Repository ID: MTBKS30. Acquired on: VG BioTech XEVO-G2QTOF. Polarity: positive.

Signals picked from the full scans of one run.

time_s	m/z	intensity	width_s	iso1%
660	109.101	2.4e2	7	-
660	135.114	2.0e2	3	-
660	469.261	1.4e2	8	-
660	169.084	1.4e2	8	-
660	255.210	1.2e2	7	-
661	295.221	2.4e2	11	-
661	199.167	2.1e2	12	-
661	570.456	1.7e2	6	-
661	121.065	1.6e2	10	-
661	367.192	1.4e2	11	-
661	511.204	1.3e2	5	-
661	158.155	1.2e2	11	-
662	391.282	3.2e2	9	-
662	130.160	3.1e2	8	-
662	351.201	1.9e2	10	-
662	123.117	1.8e2	10	-
662	90.509	1.1e2	9	-
663	235.180	3.6e2	7	-
663	438.388	2.4e2	13	-
663	179.064	2.1e2	11	-
663	100.076	2.1e2	13	-
663	611.335	1.8e2	7	-
663	511.271	1.7e2	6	-
663	182.984	1.2e2	10	-
663	173.128	1.2e2	8	-
664	153.141	3.1e2	7	-
664	136.021	3.0e2	10	-
664	184.134	2.1e2	5	-
664	202.178	1.8e2	5	-
664	526.447	1.4e2	7	-
664	381.229	1.4e2	6	-
665	391.289	3.3e2	17	-
665	293.209	2.0e2	9	-
665	563.187	2.0e2	7	-
665	163.108	1.2e2	6	-
665	102.090	1.2e2	14	-
667	235.177	3.6e2	7	-
667	236.143	3.5e2	5	-
667	112.086	3.5e2	16	-
667	335.201	2.3e2	13	-
667	392.291	1.8e2	10	-
667	503.331	1.8e2	9	-
667	254.152	1.7e2	15	-
667	268.275	1.6e2	7	-
667	198.182	1.5e2	8	-
668	182.191	1.6e2	16	-
668	169.089	1.5e2	9	-
668	526.227	1.7e2	13	-
668	236.146	1.5e2	8	-
668	590.422	1.5e2	4	-
668	337.211	1.2e2	4	-
669	111.021	3.0e2	4	-
669	242.282	2.8e2	16	-
669	102.076	2.2e2	8	-
669	284.328	1.7e2	10	-
669	715.201	1.6e2	6	-
669	140.107	1.2e2	23	-
670	793.231	1.8e2	2	-
670	289.146	2.6e2	16	-
670	293.214	2.2e2	11	-
670	363.149	1.6e2	4	-
670	212.127	1.3e2	6	-
671	737.486	2.2e2	7	-
671	169.086	2.2e2	12	-
671	415.183	1.6e2	5	-
671	334.047	1.5e2	6	-
671	625.323	1.5e2	4	-
671	504.292	1.2e2	10	-
671	111.092	1.2e2	8	-
671	927.248	1.2e2	7	-
672	592.266	3.7e2	6	-
672	623.288	3.3e2	8	-
672	605.399	3.1e2	6	-
672	297.242	2.5e2	11	-
672	184.983	2.3e2	16	-
673	589.248	3.2e2	7	-
673	649.422	2.7e2	7	-
673	143.126	2.4e2	16	-
673	517.352	2.1e2	10	-
673	182.188	2.0e2	12	-
673	335.193	1.9e2	6	-
673	413.178	1.6e2	8	-
673	381.236	1.5e2	6	-
675	200.129	1.9e2	13	-
675	189.962	1.7e2	5	-
675	365.173	1.7e2	6	-
675	473.332	1.6e2	6	-
675	191.957	1.5e2	16	-
675	335.206	1.4e2	9	-
675	70.065	1.1e2	15	-
675	385.272	3.5e2	5	-
675	354.400	2.8e2	8	-
675	251.187	2.4e2	7	-
675	86.079	1.3e2	18	-
676	202.181	3.6e2	11	-
676	649.433	1.5e2	6	-
676	399.194	1.5e2	12	-
677	233.075	2.5e2	7	-
677	184.129	1.6e2	5	-
677	245.126	1.5e2	3	-
677	781.513	1.3e2	10	-
677	829.481	1.3e2	3	-
677	565.165	1.2e2	7	-
677	530.318	1.2e2	8	-
677	210.151	1.2e2	14	-
677	399.172	1.1e2	8	-
678	661.410	3.1e2	8	-
678	236.958	1.5e2	6	-
679	703.336	1.7e2	5	-
679	295.229	1.5e2	5	-
679	142.096	1.5e2	3	-
679	103.954	1.2e2	9	-
679	565.152	3.7e2	6	-
679	198.148	2.0e2	18	-
679	343.236	1.9e2	10	-
679	363.159	1.6e2	18	-
679	241.160	1.5e2	15	-
679	235.136	1.2e2	8	-
679	252.216	1.2e2	5	-
680	283.267	2.6e2	7	-
680	365.176	2.5e2	5	-
680	100.074	2.0e2	6	-
680	293.207	1.6e2	8	-
680	567.162	1.2e2	15	-
681	335.198	3.2e2	6	-
681	541.224	2.5e2	4	-
681	184.133	2.5e2	20	-
681	251.183	2.4e2	8	-
681	136.022	1.8e2	12	-
681	282.223	1.2e2	7	-
681	212.132	1.1e2	6	-
683	353.199	1.4e2	7	-
683	114.090	1.2e2	8	-
684	349.180	2.6e2	19	-
684	283.259	2.0e2	6	-
684	236.147	1.7e2	6	-
684	281.252	1.6e2	8	-
684	158.153	1.2e2	8	-
684	569.345	1.1e2	9	-
684	234.962	2.9e2	9	-
684	381.162	1.5e2	14	-
685	431.181	1.4e2	7	-
685	283.173	1.3e2	14	-
686	153.144	2.7e2	9	-
686	527.229	1.5e2	8	-
686	531.408	1.2e2	7	-
687	170.093	2.2e2	8	-
687	367.188	2.2e2	10	-
687	351.186	2.1e2	6	-
687	631.115	1.9e2	10	-
687	422.309	1.8e2	8	-
687	569.368	1.6e2	6	-
687	541.218	1.3e2	14	-
687	254.156	3.2e2	42	-
687	136.018	1.5e2	4	-
687	526.242	1.2e2	11	-
688	132.139	1.8e2	8	-
689	225.173	3.7e2	7	-
689	335.201	2.8e2	6	-
689	365.163	1.7e2	9	-
689	556.327	1.5e2	13	-
689	459.313	1.4e2	22	-
691	226.183	2.1e2	9	-
691	100.077	1.5e2	5	-
691	246.116	1.1e2	12	-
692	523.849	3.6e2	5	34
692	986.641	3.5e2	6	71
692	876.655	3.5e2	4	-
692	767.492	2.5e2	5	-
692	524.361	1.8e2	12	-
692	1030.673	1.7e2	8	-
692	788.614	3.5e2	11	-
692	468.277	3.5e2	14	-
692	170.098	2.2e2	7	-
692	899.577	1.8e2	10	-
692	788.588	1.8e2	8	-
692	200.125	1.8e2	7	-
692	502.834	1.7e2	12	-
692	768.508	1.5e2	4	-
693	189.960	2.3e2	12	-
693	236.962	1.9e2	14	-
693	469.273	1.7e2	5	-
693	856.575	1.5e2	5	-
693	591.397	1.3e2	7	-
693	900.609	1.2e2	11	-
694	832.646	3.0e2	8	-
694	534.328	2.8e2	10	-
694	590.399	1.9e2	10	-
694	413.172	1.9e2	16	-
694	812.538	1.8e2	8	-
694	551.467	1.4e2	6	-
694	273.110	1.3e2	7	-
695	722.469	3.3e2	11	-
695	723.477	2.7e2	12	-
696	678.459	2.8e2	10	-
696	679.354	2.1e2	5	-
696	547.369	2.0e2	9	-
696	723.514	1.7e2	5	-
696	480.335	1.4e2	12	-
696	942.587	1.4e2	6	-
